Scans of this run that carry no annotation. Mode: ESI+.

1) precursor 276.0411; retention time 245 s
[261.018,100];[263.017,31];[262.028,15];[233.024,11];[235.024,7];[232.020,6];[205.025,5];[204.093,5];[234.028,5];[259.030,3];[264.017,3];[233.139,3];[258.013,3];[191.082,3];[185.109,3];[232.992,3];[247.045,2];[229.996,2]

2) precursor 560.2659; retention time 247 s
[560.259,100];[251.062,19];[252.071,8];[161.139,8];[150.054,7];[524.239,6];[558.236,6];[506.230,5];[326.168,4];[558.202,4];[537.225,4];[430.107,4];[523.163,4];[518.239,4];[542.238,4];[142.162,3];[227.175,3];[513.766,3]

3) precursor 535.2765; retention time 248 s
[148.005,100];[308.013,81];[289.999,49];[520.272,44];[480.273,33];[211.071,31];[502.259,30];[126.023,28];[462.264,22];[310.008,21];[355.262,18];[292.002,15];[337.240,14];[136.041,14];[484.251,13];[463.275,12];[518.221,11];[481.280,11]

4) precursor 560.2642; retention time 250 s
[560.261,100];[251.066,23];[542.238,8];[558.203,8];[246.006,8];[558.252,7];[287.003,7];[253.197,6];[142.162,5];[357.118,5];[508.222,5];[233.052,5];[286.001,5];[112.093,5];[416.180,5];[252.068,5]

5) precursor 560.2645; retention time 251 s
[560.260,100];[438.317,10];[558.218,7];[242.009,7];[290.002,7];[126.103,6];[201.167,6];[131.067,5];[161.117,5];[177.032,5];[275.037,5];[322.046,5];[450.937,5];[178.089,5];[429.150,5]

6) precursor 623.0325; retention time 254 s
[540.007,100];[623.033,87];[477.992,38];[558.014,33];[393.971,30];[475.994,25];[455.988,21];[413.978,18];[415.971,16];[331.951,14];[541.005,10];[289.938,8];[457.980,7];[333.947,7];[351.961,6];[125.992,6];[291.939,6];[287.946,5]

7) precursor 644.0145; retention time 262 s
[554.240,100];[572.245,37];[555.252,35];[644.013,28];[556.256,16];[573.236,12];[555.199,9];[536.205,8];[602.023,7];[639.945,7];[554.115,6];[552.223,6];[609.144,6];[555.159,5];[576.171,5];[189.171,5];[487.249,5]

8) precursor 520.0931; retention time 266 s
[292.019,100];[294.014,34];[211.072,28];[293.020,19];[136.040,19];[290.004,15];[502.076,12];[148.003,11];[108.044,7];[259.039,5];[316.020,4];[291.006,4];[503.090,4];[295.018,3];[504.072,3];[165.067,3];[212.077,3];[399.058,3]

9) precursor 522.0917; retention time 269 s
[292.018,100];[148.003,49];[294.015,30];[293.027,21];[211.064,20];[290.002,11];[502.264,9];[295.013,9];[316.022,9];[165.068,9];[502.088,8];[136.039,8];[183.084,8];[504.072,7];[504.100,7];[108.042,6];[229.084,6];[484.248,5]

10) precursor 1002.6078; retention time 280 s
[464.281,100];[465.284,32];[482.292,13];[466.282,10];[483.296,5];[339.267,3];[500.301,3];[467.284,2]

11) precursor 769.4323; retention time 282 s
[464.281,100];[522.287,33];[465.282,30];[486.263,15];[523.287,10];[482.296,9];[466.282,9];[504.277,8];[502.234,8];[505.282,6];[339.255,6];[208.066,5];[544.255,5];[175.149,5];[201.158,5];[487.264,5];[467.282,4];[524.297,3]

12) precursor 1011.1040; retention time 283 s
[522.283,100];[464.282,92];[482.294,38];[465.289,27];[523.289,24];[483.296,15];[500.301,13];[465.248,12];[524.286,10];[504.276,8];[464.169,8];[1000.608,7];[466.280,7];[484.294,6];[999.610,5];[501.295,5];[486.268,4];[505.283,3]

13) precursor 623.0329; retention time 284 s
[540.005,100];[623.032,83];[477.989,41];[558.014,31];[475.995,24];[393.968,22];[455.987,17];[415.971,16];[413.977,14];[331.952,12];[541.009,11];[353.959,7];[457.983,7];[351.961,7];[289.943,6];[478.983,6];[395.959,5];[333.951,5]

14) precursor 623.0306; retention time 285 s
[540.007,100];[623.033,81];[477.988,40];[558.017,30];[475.994,25];[455.989,21];[393.971,21];[413.973,19];[415.974,15];[331.950,15];[351.959,12];[541.003,10];[289.941,8];[457.985,7];[125.990,6];[353.959,6];[269.939,6];[291.937,6]

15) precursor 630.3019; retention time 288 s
[538.252,100];[556.261,23];[539.242,20];[540.247,13];[540.219,11];[557.271,10];[541.214,8];[558.260,6];[542.243,5];[299.077,4];[556.169,4];[285.014,3];[373.074,3];[457.363,3];[502.229,3];[520.232,3];[538.126,3];[589.240,3]

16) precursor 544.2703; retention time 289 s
[544.264,100];[521.204,5];[525.224,4];[542.249,4];[510.239,4];[523.223,4];[541.234,4];[526.270,3];[242.010,3];[206.047,3];[517.163,3];[524.228,3];[241.940,3];[421.110,3]

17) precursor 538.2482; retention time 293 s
[184.074,100];[538.256,66];[104.108,20];[520.254,14];[502.222,9];[521.243,9];[185.066,7];[125.001,7];[148.001,6];[485.243,5];[307.010,5];[519.323,5];[518.327,4];[185.029,4];[536.240,4];[361.240,4];[500.322,3];[147.122,3]

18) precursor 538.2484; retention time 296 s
[184.075,100];[538.249,38];[520.255,13];[148.002,13];[104.107,12];[518.334,9];[502.234,9];[423.313,5];[518.308,5];[163.013,4];[159.109,4];[185.060,4];[500.314,4];[201.124,4];[521.245,4];[502.200,4];[272.061,4];[199.118,4]

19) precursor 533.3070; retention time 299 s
[184.071,100];[149.129,11];[518.322,11];[125.002,9];[357.275,8];[516.304,8];[161.138,7];[234.081,7];[206.162,7];[129.077,7];[104.111,7];[355.062,6];[175.109,6];[107.095,6];[175.150,6];[147.113,6];[165.056,6];[328.155,6]

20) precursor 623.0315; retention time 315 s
[540.005,100];[623.031,88];[477.989,38];[558.015,33];[475.995,24];[393.965,22];[455.988,22];[541.010,15];[413.977,15];[415.972,13];[331.955,12];[395.963,7];[351.960,7];[289.939,7];[457.983,6];[269.934,6];[333.949,6];[247.934,6]

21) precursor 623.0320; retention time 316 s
[540.007,100];[623.031,89];[477.989,40];[558.016,30];[393.969,26];[475.993,23];[455.982,21];[413.978,19];[541.010,14];[331.950,13];[415.972,12];[289.939,10];[351.956,9];[457.981,6];[353.953,6];[540.960,6];[290.928,6];[269.932,6]

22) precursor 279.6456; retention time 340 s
[184.070,100];[240.098,60];[216.981,23];[181.026,21];[124.994,18];[233.125,17];[185.078,14];[198.970,11];[228.977,11];[190.957,10];[258.030,9];[104.107,8];[131.004,8];[233.096,8];[167.030,8];[241.099,8];[95.093,7];[149.001,7]

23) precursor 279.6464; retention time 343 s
[184.074,100];[216.978,27];[104.109,26];[228.976,18];[190.960,15];[124.999,15];[240.101,14];[149.014,14];[131.002,10];[167.021,8];[210.971,7];[172.950,7];[224.107,6];[241.105,6];[246.989,6];[198.970,5];[273.005,5];[185.076,5]

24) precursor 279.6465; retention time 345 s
[184.073,100];[228.978,27];[216.979,23];[104.106,21];[240.099,16];[149.014,14];[190.964,12];[125.001,11];[210.961,9];[167.026,8];[233.127,7];[246.992,7];[244.023,6];[131.005,6];[185.074,6];[162.952,5];[198.966,4];[150.039,4]

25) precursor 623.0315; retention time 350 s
[540.007,100];[623.032,94];[477.988,37];[558.013,33];[393.971,25];[475.995,25];[413.974,19];[455.986,18];[415.975,15];[331.950,13];[351.964,9];[541.013,9];[457.981,8];[478.987,6];[559.024,6];[291.941,6];[373.964,5];[329.953,5]

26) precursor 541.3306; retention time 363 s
[485.261,100];[104.109,49];[184.073,24];[146.981,16];[486.255,7];[441.209,7];[105.111,7];[483.255,6];[104.089,5];[339.298,5];[339.218,5];[483.220,5];[475.214,4];[506.343,4];[504.339,4];[142.940,4];[472.169,3];[486.201,3]

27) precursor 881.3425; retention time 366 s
[369.041,100];[881.343,82];[289.075,77];[705.301,73];[371.037,47];[465.106,39];[337.274,38];[545.078,38];[370.047,28];[291.073,26];[707.305,26];[547.070,24];[706.309,22];[708.317,18];[466.109,17];[687.301,16];[467.101,14];[271.061,11]

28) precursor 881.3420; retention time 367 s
[369.040,100];[289.072,49];[705.297,41];[881.346,35];[371.037,33];[545.071,31];[370.040,25];[465.097,23];[337.277,18];[291.062,17];[707.315,15];[467.101,14];[706.316,13];[706.285,12];[290.077,10];[271.059,10];[546.074,7];[447.103,7]

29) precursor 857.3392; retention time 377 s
[369.038,100];[313.267,50];[857.343,50];[289.069,46];[184.072,42];[545.067,34];[681.307,33];[371.027,26];[465.113,24];[682.317,23];[547.086,17];[467.106,17];[683.287,16];[271.062,15];[351.016,15];[370.051,15];[368.989,14];[291.071,14]

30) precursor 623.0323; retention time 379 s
[540.006,100];[623.028,88];[477.987,38];[558.016,31];[475.988,23];[455.985,20];[393.971,19];[413.976,18];[415.969,17];[457.984,11];[541.007,9];[478.988,9];[331.952,8];[289.947,8];[311.944,8];[287.946,7];[290.927,7];[391.975,7]

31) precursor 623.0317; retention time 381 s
[623.032,100];[540.006,93];[477.989,48];[558.017,32];[393.967,32];[475.993,30];[455.989,30];[415.968,17];[351.962,16];[413.973,15];[541.011,14];[331.954,10];[457.990,9];[373.958,8];[353.959,8];[289.944,8];[290.929,8];[352.940,7]

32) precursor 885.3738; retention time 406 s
[369.038,100];[885.375,62];[709.331,61];[371.037,52];[545.065,48];[289.074,47];[465.105,41];[341.307,30];[370.041,30];[711.345,26];[710.334,22];[467.101,21];[184.076,17];[291.069,16];[271.058,16];[709.242,14];[546.083,13];[691.334,12]

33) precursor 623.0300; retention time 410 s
[540.005,100];[623.030,75];[477.988,35];[558.016,31];[393.966,22];[475.994,22];[455.985,19];[331.951,18];[413.979,17];[415.972,16];[541.014,11];[289.942,9];[455.946,8];[351.955,8];[457.984,7];[125.993,6];[373.957,6];[395.967,6]

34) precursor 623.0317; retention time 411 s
[540.008,100];[623.033,92];[477.990,40];[558.016,32];[393.968,25];[455.988,24];[475.991,23];[415.972,16];[541.009,15];[289.945,14];[413.978,13];[331.959,11];[351.958,10];[457.994,7];[395.963,7];[291.941,7];[184.075,7];[125.992,7]

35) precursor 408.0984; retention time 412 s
[184.074,100];[305.999,56];[264.262,35];[307.993,22];[265.269,12];[243.034,10];[307.011,10];[185.060,10];[185.080,9];[184.020,9];[324.004,8];[306.985,7];[157.010,6];[147.131,5];[100.116,5];[135.000,5];[389.168,5];[116.938,5]

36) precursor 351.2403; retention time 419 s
[184.073,100];[264.269,75];[265.272,15];[184.033,11];[124.999,8];[256.262,7];[264.189,6];[185.075,6];[265.231,5];[98.972,4];[339.059,4];[255.209,4];[250.124,4]

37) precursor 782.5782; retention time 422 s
[184.073,100];[146.985,17];[542.493,12];[725.551,6];[666.481,6];[599.495,5];[164.993,5];[577.502,5];[667.439,5];[723.476,5];[779.487,4];[543.507,4];[264.273,4];[185.067,4];[780.549,4];[782.581,4];[666.421,4];[576.505,3]

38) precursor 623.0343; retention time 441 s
[540.002,100];[623.027,93];[477.988,45];[558.016,37];[475.990,34];[393.971,25];[413.976,23];[455.987,23];[331.952,17];[541.005,13];[415.971,13];[351.959,10];[478.973,9];[291.939,9];[184.068,8];[329.958,7];[287.944,7];[311.948,7]

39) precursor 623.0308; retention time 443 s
[540.007,100];[623.032,74];[477.993,37];[393.969,29];[475.993,26];[558.018,26];[455.992,20];[541.009,16];[331.954,16];[415.967,13];[289.940,13];[413.974,11];[373.958,8];[457.990,8];[269.938,7];[351.947,7];[288.931,6];[248.977,6]

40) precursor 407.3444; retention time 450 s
[184.072,100];[264.270,39];[265.275,12];[264.216,3];[405.176,3];[185.073,3];[125.003,2]

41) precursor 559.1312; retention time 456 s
[559.131,100];[420.968,4];[107.091,4];[184.076,4];[155.083,4];[540.432,4];[158.954,4];[167.055,4];[223.059,4];[287.003,4];[286.937,3]

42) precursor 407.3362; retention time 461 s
[184.074,100];[264.269,46];[265.273,11];[185.079,10];[360.325,6];[125.000,5];[186.076,3];[181.021,2]

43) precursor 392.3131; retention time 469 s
[184.073,100];[264.265,38];[392.309,18];[265.271,11];[124.999,8];[149.042,6];[98.979,6];[148.995,5];[390.273,5];[183.013,4]

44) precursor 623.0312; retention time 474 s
[540.007,100];[623.033,72];[477.991,49];[558.018,35];[393.969,25];[455.986,23];[476.000,22];[351.959,17];[413.974,15];[541.009,14];[415.966,12];[266.928,8];[329.965,8];[331.955,8];[478.970,7];[333.945,6];[373.964,6];[457.988,6]

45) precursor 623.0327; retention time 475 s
[540.005,100];[623.029,82];[477.993,47];[475.993,33];[558.014,27];[393.961,25];[413.981,19];[415.969,16];[455.977,15];[541.003,11];[331.952,11];[351.962,11];[289.946,9];[291.934,8];[396.950,7];[287.952,7];[559.009,7];[395.967,7]

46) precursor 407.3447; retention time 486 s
[184.073,100];[264.268,55];[185.076,11];[265.271,6];[124.999,5];[186.077,3];[149.136,3];[405.174,2];[104.095,2]

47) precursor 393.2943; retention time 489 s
[184.073,100];[149.023,83];[264.269,36];[265.271,13];[125.007,9];[150.019,7];[185.080,6];[186.078,5];[167.030,5];[148.984,5];[124.989,5];[275.190,4];[338.204,4];[174.940,4];[264.315,4]

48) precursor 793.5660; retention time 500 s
[184.073,100];[651.542,19];[185.080,12];[652.531,9];[613.467,6];[611.464,5];[146.983,5];[459.245,4];[339.288,4];[737.471,4];[186.081,4];[201.169,4];[339.269,4];[267.267,3];[653.532,3];[184.011,3];[109.105,3];[125.003,2]

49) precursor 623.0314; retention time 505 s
[623.033,100];[540.005,77];[477.995,43];[475.992,28];[558.022,28];[413.977,23];[455.989,22];[415.972,21];[393.966,15];[457.978,15];[331.943,15];[353.955,14];[351.960,11];[541.013,9];[289.935,9];[269.928,7];[349.962,7];[559.019,6]

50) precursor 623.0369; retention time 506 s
[540.007,100];[623.032,77];[477.992,34];[558.014,29];[393.973,29];[455.987,25];[475.996,24];[415.969,21];[413.978,21];[331.948,20];[478.981,11];[311.951,10];[351.957,10];[540.993,10];[289.942,9];[291.947,7];[353.939,7];[287.946,7]

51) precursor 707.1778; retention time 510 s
[707.171,100];[184.074,83];[125.003,6];[185.076,6];[357.062,4];[356.077,4];[373.082,3];[184.022,3];[359.010,3];[355.072,2];[376.059,2];[184.884,2];[225.057,2];[286.027,2];[186.071,2];[184.131,2];[374.072,2];[358.064,2]

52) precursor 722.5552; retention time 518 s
[722.551,100];[184.073,86];[579.543,8];[666.498,7];[334.237,5];[226.957,5];[167.036,5];[146.986,5];[284.819,4];[182.880,4];[259.203,4];[563.498,4]

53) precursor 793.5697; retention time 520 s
[184.074,100];[651.538,27];[185.079,12];[652.539,9];[652.523,8];[651.485,8];[653.543,7];[611.459,7];[459.248,5];[267.268,4];[612.480,4];[186.075,4];[95.085,4];[146.981,4];[109.102,4];[131.086,3];[117.069,3];[354.222,3]

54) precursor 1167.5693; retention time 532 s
[545.080,100];[369.036,50];[547.073,32];[370.041,27];[546.074,23];[371.032,14];[184.074,10];[548.057,8];[545.988,7];[368.973,6];[808.582,5];[211.118,5];[750.350,5];[177.167,5];[167.065,4];[828.503,4]

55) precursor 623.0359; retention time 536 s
[540.004,100];[623.035,98];[477.994,50];[558.010,36];[475.985,27];[455.975,21];[393.966,20];[415.972,15];[413.962,14];[340.355,14];[331.954,12];[351.960,11];[287.944,11];[333.949,10];[290.930,10];[245.940,9];[541.000,8];[353.947,8]

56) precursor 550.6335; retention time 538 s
[298.333,100];[367.968,94];[223.074,93];[185.886,83];[281.914,73];[241.045,72];[140.940,71]

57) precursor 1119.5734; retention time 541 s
[545.065,100];[369.039,49];[547.072,35];[546.071,23];[1119.557,19];[371.031,13];[370.032,12];[548.086,6];[546.937,5];[239.095,5];[546.984,5];[575.503,5];[576.493,4];[372.041,4];[368.954,4];[943.511,3];[373.059,3];[336.066,3]

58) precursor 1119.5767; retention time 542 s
[545.072,100];[369.039,51];[547.069,32];[546.070,22];[371.035,17];[370.044,11];[1119.568,9];[548.074,7];[575.509,6];[548.031,5];[576.500,4];[465.103,4];[546.970,3];[943.557,3];[549.089,2];[372.045,2]

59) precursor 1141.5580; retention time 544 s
[545.067,100];[965.515,39];[369.036,30];[391.019,21];[545.001,21];[547.072,18];[966.520,18];[967.532,16];[369.003,14];[393.026,10];[965.431,10];[968.512,10];[370.052,9];[167.054,9];[546.088,8];[239.092,8];[695.454,8];[391.060,7]

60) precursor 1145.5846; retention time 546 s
[545.071,100];[369.039,48];[547.076,39];[546.074,26];[965.530,13];[370.041,12];[371.031,11];[547.031,8];[967.532,8];[601.515,7];[966.518,7];[546.984,6];[1143.494,6];[1143.545,6];[808.580,6];[371.095,5];[813.412,5];[355.061,4]

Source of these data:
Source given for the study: animalia
Mass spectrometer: maXis
Preparation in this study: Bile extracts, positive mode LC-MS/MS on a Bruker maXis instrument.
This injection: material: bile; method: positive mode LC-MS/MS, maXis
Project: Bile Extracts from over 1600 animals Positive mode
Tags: Bile Acids, Animals, Bile Salts
